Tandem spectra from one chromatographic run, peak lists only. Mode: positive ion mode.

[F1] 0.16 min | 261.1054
[155.0108, 7] [182.9774, 6] [194.9415, 7] [225.0372, 7] [236.8835, 12] [261.1084, 100]

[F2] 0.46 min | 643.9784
[304.9738, 61] [342.7849, 64] [436.0526, 67] [479.3810, 58] [480.7834, 55] [490.8023, 61] [512.7890, 64] [532.2800, 58] [565.9529, 73] [567.8038, 58] [573.9603, 100] [580.7108, 64] [601.8854, 79]

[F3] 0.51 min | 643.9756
[149.0584, 72] [426.8540, 90] [433.0846, 67] [462.4258, 62] [492.9395, 64] [506.7873, 74] [526.5505, 46] [542.8521, 100] [549.7785, 59] [552.8916, 67] [565.9286, 46] [566.8526, 46] [591.7935, 46] [600.9185, 67] [602.0173, 54] [602.0632, 56] [617.2308, 69]

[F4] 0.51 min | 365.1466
[243.1036, 100] [274.2134, 33] [316.0269, 37] [334.8616, 32] [349.1834, 30] [363.1483, 30]

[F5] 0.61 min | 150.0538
[88.0041, 57] [104.0053, 61] [122.0182, 41] [124.9962, 43] [128.0149, 100]

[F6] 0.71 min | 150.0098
[105.0275, 28] [122.0138, 24] [131.9884, 30] [150.0109, 100]

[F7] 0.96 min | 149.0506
[98.9689, 39] [105.0293, 100] [106.0312, 39] [119.0162, 50] [131.9895, 36] [134.9962, 44]

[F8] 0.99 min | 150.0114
[88.0070, 29] [105.0276, 80] [125.0281, 30] [139.0304, 20] [150.0103, 100]

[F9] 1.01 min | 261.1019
[192.9655, 52] [197.0365, 76] [200.8548, 73] [201.0405, 48] [236.9030, 100] [237.0314, 55]

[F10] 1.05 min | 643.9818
[334.0923, 60] [338.1051, 100] [394.8858, 55] [434.8825, 52] [436.8422, 43] [442.9149, 55] [503.8428, 57] [506.8004, 52] [514.8773, 60] [520.9083, 47] [527.4510, 57] [547.9200, 40] [554.8481, 82] [586.8079, 70]

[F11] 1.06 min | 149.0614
[98.9990, 27] [105.0274, 100] [106.0310, 29] [117.0201, 33] [122.0123, 15] [131.9991, 23]

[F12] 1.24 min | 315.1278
[105.0292, 15] [149.0581, 100] [150.0581, 26] [253.0133, 5] [263.9036, 4]

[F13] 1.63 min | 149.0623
[105.0281, 100] [127.0321, 46] [131.9922, 70]

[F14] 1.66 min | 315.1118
[105.0279, 10] [149.0571, 100] [150.0596, 18] [250.9057, 4] [269.0963, 5] [273.8863, 4] [288.9673, 5] [304.9042, 5]

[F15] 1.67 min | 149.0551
[88.9461, 5] [105.0293, 12] [132.9838, 4] [149.0569, 100]

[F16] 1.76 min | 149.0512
[105.0308, 100] [132.0023, 15] [136.0312, 18]

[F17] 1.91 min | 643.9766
[143.0549, 40] [268.9195, 34] [337.1048, 100] [391.0862, 34] [427.7665, 51] [484.8267, 60] [513.9353, 57] [518.8424, 43] [534.0125, 45] [541.8693, 51] [544.7989, 38] [547.8990, 47] [549.3122, 83] [557.3967, 66] [593.9506, 36] [602.0188, 40] [605.8163, 40] [622.0215, 38] [640.9818, 53]

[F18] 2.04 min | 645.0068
[127.0427, 73] [135.0016, 50] [428.3156, 58] [466.8112, 42] [467.9957, 53] [488.8442, 100] [507.7862, 62] [555.8243, 40] [563.9517, 93] [578.9354, 53] [605.9017, 42]

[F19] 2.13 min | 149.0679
[105.0286, 100] [106.0323, 40] [125.0202, 34] [125.0298, 49]

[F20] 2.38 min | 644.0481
[83.0189, 47] [334.1071, 64] [373.0128, 45] [386.9235, 45] [392.8726, 43] [433.0057, 47] [440.8112, 62] [442.8805, 49] [453.4855, 55] [467.4862, 47] [494.7654, 57] [500.8163, 49] [502.8198, 53] [507.3547, 53] [521.2803, 47] [532.8275, 47] [534.9190, 43] [536.2931, 53] [540.0876, 57] [545.1122, 53] [546.4047, 57] [548.3010, 49] [575.8591, 70] [584.8171, 53] [602.0120, 43] [603.0209, 55] [622.0300, 68] [641.0010, 100]

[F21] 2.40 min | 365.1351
[233.0360, 4] [244.1047, 3] [251.8865, 3] [269.0288, 3] [307.8541, 3] [308.9151, 2] [316.9206, 4] [319.0760, 3] [321.2118, 3] [324.8459, 6] [334.1001, 3] [347.0295, 4] [362.9612, 4] [365.1373, 100]

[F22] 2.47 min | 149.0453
[99.0005, 50] [105.0241, 83] [122.0142, 46] [130.0053, 100]

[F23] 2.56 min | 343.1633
[163.0746, 100] [164.0751, 7] [221.9513, 7] [230.9151, 9] [234.9202, 11] [239.9900, 12] [242.0541, 7] [242.9610, 8] [246.9143, 7] [283.0252, 8] [294.0845, 8] [305.1360, 7] [316.9403, 6] [318.9231, 5] [320.3935, 6] [321.9904, 9] [326.0591, 7] [341.2082, 5] [341.2657, 20]

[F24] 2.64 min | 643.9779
[206.9659, 48] [308.9040, 64] [337.1178, 100] [360.0231, 70] [378.8922, 39] [399.0769, 39] [400.9856, 43] [404.8199, 43] [422.7942, 43] [430.8727, 43] [431.0232, 50] [445.4221, 57] [459.8378, 41] [477.0822, 41] [503.0474, 61] [521.0927, 68] [537.0008, 45] [539.0294, 59] [540.1430, 39] [540.8447, 45] [547.8490, 41] [557.9507, 43] [562.5590, 43] [568.5390, 48] [568.8817, 50] [583.1442, 73] [591.9551, 52] [641.0269, 50]

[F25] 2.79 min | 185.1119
[102.9460, 5] [114.9511, 6] [125.9753, 5] [145.0941, 15] [151.0322, 7] [159.9636, 7] [160.9742, 6] [161.0965, 6] [161.9661, 5] [163.0250, 5] [163.1140, 12] [167.1102, 4] [177.0022, 5] [179.0204, 5] [179.9575, 6] [181.0099, 9] [185.1134, 100]

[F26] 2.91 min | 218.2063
[105.0322, 100] [137.0659, 63] [154.9388, 70] [159.0183, 37] [177.0260, 53] [183.0411, 51] [183.1027, 56] [204.0543, 60] [212.9470, 37]

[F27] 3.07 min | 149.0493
[105.0273, 100] [109.0631, 26] [135.0062, 45] [137.0008, 31] [146.0304, 36]

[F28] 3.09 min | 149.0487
[105.0260, 100] [116.0192, 39] [122.0183, 24]

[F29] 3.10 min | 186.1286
[75.0210, 8] [105.0257, 6] [128.9868, 10] [137.9653, 5] [142.0165, 7] [144.0116, 6] [145.1004, 9] [146.0604, 5] [163.0162, 11] [163.1118, 100] [163.9350, 5] [169.0834, 5] [171.0018, 7] [179.9781, 5] [181.0116, 6] [181.1226, 10] [181.9508, 18] [182.1039, 6] [186.1298, 12]

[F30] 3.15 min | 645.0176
[83.0167, 16] [143.0544, 10] [241.0347, 13] [313.0836, 13] [317.1917, 13] [347.1798, 13] [435.0830, 11] [446.9016, 17] [452.8076, 10] [456.3709, 12] [461.0688, 13] [479.0521, 20] [517.0498, 10] [523.5085, 12] [530.8911, 10] [540.8704, 11] [541.0903, 13] [545.3315, 12] [551.0933, 12] [560.0434, 12] [561.3887, 22] [570.9700, 12] [576.3487, 25] [576.9182, 12] [583.0502, 14] [602.7379, 14] [607.0875, 15] [645.0086, 100]

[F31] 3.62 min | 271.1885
[105.0284, 9] [144.0639, 10] [183.1313, 9] [206.0019, 6] [210.9648, 13] [233.0103, 6] [236.9832, 8] [237.0370, 16] [254.1974, 6] [262.8878, 9] [271.1895, 100]

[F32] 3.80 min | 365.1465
[158.9259, 87] [167.0315, 67] [209.1315, 87] [233.1557, 100] [299.9551, 100] [327.8702, 96]

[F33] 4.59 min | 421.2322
[97.0974, 6] [139.1034, 6] [146.9770, 6] [203.0445, 5] [219.1650, 9] [221.0523, 5] [256.9360, 5] [265.0615, 8] [302.8996, 7] [320.9879, 4] [321.1467, 15] [326.2538, 6] [338.1606, 5] [347.0544, 9] [349.2377, 5] [365.1317, 12] [365.7714, 6] [380.1662, 4] [401.9916, 6] [402.0258, 8] [413.0939, 4] [419.1767, 5] [421.2367, 100]

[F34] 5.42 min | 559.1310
[194.0113, 2] [207.0375, 3] [223.0609, 3] [225.0583, 6] [286.0040, 2] [287.0037, 3] [297.0739, 2] [299.0815, 4] [301.0603, 3] [302.0630, 1] [355.0624, 2] [357.0719, 4] [358.0661, 4] [365.1376, 3] [373.1001, 2] [373.1358, 2] [475.9828, 1] [482.7856, 1] [496.2736, 2] [521.8806, 1] [546.2575, 1] [548.9300, 2] [559.1316, 100]

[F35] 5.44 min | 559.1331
[192.9930, 1] [223.0672, 1] [225.0606, 2] [227.0466, 1] [244.0355, 1] [266.0202, 1] [270.9719, 1] [271.9652, 1] [287.0141, 2] [289.0123, 2] [292.1984, 1] [297.0965, 2] [299.0829, 2] [301.0579, 2] [302.0721, 1] [355.0638, 1] [356.0701, 4] [357.0681, 8] [358.0747, 2] [359.0600, 1] [373.0905, 4] [374.1028, 1] [436.3502, 1] [502.8175, 1] [514.4113, 1] [556.3166, 1] [557.4360, 1] [559.1337, 100]

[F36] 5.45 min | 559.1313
[133.0817, 2] [208.0273, 2] [225.0566, 2] [226.0551, 1] [229.1091, 2] [233.0811, 2] [268.8099, 1] [268.9987, 1] [301.1919, 3] [311.0022, 2] [324.0270, 1] [337.1010, 2] [356.0704, 1] [357.0875, 4] [358.0471, 1] [371.0694, 2] [371.1048, 3] [371.9842, 3] [372.1046, 3] [373.1039, 8] [374.0893, 3] [451.0643, 1] [451.7696, 2] [471.5084, 2] [497.3852, 1] [500.1095, 2] [544.1855, 2] [559.1298, 100]

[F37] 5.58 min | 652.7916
[79.0592, 14] [108.0818, 5] [117.0869, 6] [137.1012, 4] [166.1255, 10] [195.1458, 5] [244.1608, 5] [267.1394, 5] [337.1059, 100] [338.1072, 25] [398.2784, 7]

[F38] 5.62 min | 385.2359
[135.1167, 9] [143.9581, 5] [170.1534, 8] [184.8883, 7] [202.9933, 10] [226.0513, 8] [226.2120, 8] [233.9006, 9] [321.3144, 11] [324.3259, 8] [333.7952, 9] [338.3353, 21] [351.8311, 9] [357.3165, 8] [383.3356, 6] [385.2362, 100]

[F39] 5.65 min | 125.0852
[84.0533, 11] [108.0508, 10] [115.9599, 19] [116.9658, 33] [125.0834, 100]

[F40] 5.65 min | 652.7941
[101.0517, 5] [108.0814, 10] [157.1216, 7] [166.1273, 6] [175.1311, 6] [176.7879, 4] [224.1698, 4] [233.1725, 6] [259.8489, 4] [337.1043, 100] [338.1080, 19] [389.2556, 8] [456.3246, 5] [563.3772, 5] [564.3439, 4]

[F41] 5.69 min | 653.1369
[81.0234, 5] [108.0810, 9] [117.0877, 5] [118.0832, 4] [137.1053, 11] [157.1228, 10] [175.1272, 5] [186.1243, 5] [195.1398, 8] [195.7991, 6] [215.1499, 4] [233.1725, 4] [260.1877, 6] [291.2687, 5] [311.1453, 4] [317.8925, 7] [337.1051, 100] [338.1125, 33] [485.8482, 6] [505.3287, 5] [649.4445, 4]

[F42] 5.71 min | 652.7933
[115.0697, 6] [117.0833, 5] [137.1019, 5] [166.1218, 10] [175.1295, 10] [186.1209, 6] [215.1555, 6] [337.1054, 100] [338.1080, 22]

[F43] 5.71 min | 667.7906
[99.0777, 24] [108.0817, 14] [117.0862, 12] [137.1050, 17] [156.1284, 10] [157.1204, 20] [159.1430, 10] [175.1342, 10] [189.0728, 10] [204.1494, 13] [267.1742, 13] [280.2581, 10] [281.2490, 11] [291.2259, 11] [373.1160, 19] [380.7330, 12] [391.3042, 20] [409.2271, 12] [426.2015, 12] [437.2845, 16] [483.3482, 10] [505.3579, 16] [525.8435, 10] [537.6640, 10] [643.5977, 17] [665.3879, 10] [665.5744, 13] [667.7932, 100]

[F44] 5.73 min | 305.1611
[81.0615, 79] [113.0559, 79] [162.9024, 73] [220.8951, 52] [235.8912, 67] [262.8868, 73] [280.9134, 85] [297.9321, 76] [303.1551, 58] [303.1932, 100]

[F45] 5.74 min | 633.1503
[137.0977, 1] [223.0598, 2] [224.0630, 2] [225.0524, 2] [226.0523, 1] [281.0503, 1] [287.0142, 3] [297.0888, 2] [298.0935, 1] [299.0789, 2] [304.0524, 1] [307.2521, 1] [355.0739, 2] [356.0716, 2] [357.0671, 4] [358.0602, 1] [371.1038, 5] [372.0976, 3] [373.0997, 6] [374.0981, 3] [375.0898, 3] [377.8208, 1] [431.0853, 3] [446.1218, 1] [447.1265, 4] [573.0754, 1] [631.5490, 1] [633.1503, 100]

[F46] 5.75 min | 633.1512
[167.0530, 1] [223.0625, 5] [225.0587, 2] [226.0608, 3] [239.0964, 1] [281.0482, 2] [285.0116, 2] [298.0788, 1] [299.0630, 2] [300.0654, 3] [301.0522, 2] [355.0781, 3] [356.0669, 2] [357.0668, 6] [358.0576, 1] [361.0273, 1] [362.0303, 1] [371.0945, 5] [372.1038, 5] [373.0965, 6] [374.0929, 4] [375.0931, 2] [400.0277, 1] [432.0868, 2] [446.1174, 1] [447.1244, 3] [448.1305, 1] [633.1514, 100]

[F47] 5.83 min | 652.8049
[108.0809, 10] [116.0740, 5] [137.1021, 16] [166.1242, 6] [175.1287, 8] [195.1456, 4] [215.1495, 7] [273.1939, 5] [337.0466, 5] [337.1057, 100] [338.1073, 17] [389.2547, 5]

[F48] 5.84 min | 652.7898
[99.0760, 5] [108.0838, 8] [117.0876, 13] [137.1013, 8] [166.1246, 10] [175.1284, 12] [186.1219, 9] [195.1481, 9] [195.8039, 7] [233.1750, 7] [273.1907, 8] [337.1039, 100] [338.1108, 15] [339.0786, 4] [339.1065, 5] [356.9139, 5] [369.2568, 4] [465.3623, 5] [563.3743, 5]

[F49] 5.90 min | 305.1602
[162.9028, 3] [173.1505, 3] [192.8879, 3] [202.8735, 3] [211.8681, 3] [244.9073, 4] [245.1931, 4] [246.8990, 3] [253.9091, 3] [270.9179, 4] [277.8625, 4] [280.9013, 15] [282.8924, 4] [284.8809, 4] [284.9035, 3] [286.2535, 3] [298.9113, 5] [305.1568, 100]

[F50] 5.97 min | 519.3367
[161.0124, 8] [169.1174, 8] [205.1563, 6] [206.9174, 6] [208.9947, 6] [235.0517, 13] [269.0344, 8] [291.1274, 18] [292.1199, 8] [295.1861, 6] [343.8029, 6] [347.1806, 82] [348.1797, 7] [349.1477, 8] [349.1872, 6] [358.0573, 5] [383.0251, 7] [403.2411, 70] [404.2431, 24] [415.0326, 6] [431.0623, 8] [435.8890, 7] [455.7398, 6] [459.3065, 100] [459.3591, 5] [460.3013, 26] [481.2757, 18] [482.2943, 8]

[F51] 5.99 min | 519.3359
[134.9272, 9] [190.8981, 9] [235.0520, 43] [258.8331, 10] [265.1118, 7] [277.9117, 8] [281.9986, 8] [286.0099, 13] [291.1175, 26] [306.9401, 7] [322.8643, 7] [347.1783, 64] [348.1808, 27] [350.1584, 11] [357.0902, 7] [365.1928, 8] [368.9813, 7] [384.9784, 8] [395.3929, 7] [403.2398, 62] [405.0117, 8] [409.7350, 8] [413.9659, 11] [435.0688, 8] [459.3015, 100] [460.3099, 19] [472.7944, 8] [481.3232, 10]

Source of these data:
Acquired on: maXis
Study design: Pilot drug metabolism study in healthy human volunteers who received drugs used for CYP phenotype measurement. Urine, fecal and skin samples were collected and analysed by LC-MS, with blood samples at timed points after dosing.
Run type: blank
Title: DrugMetabolism
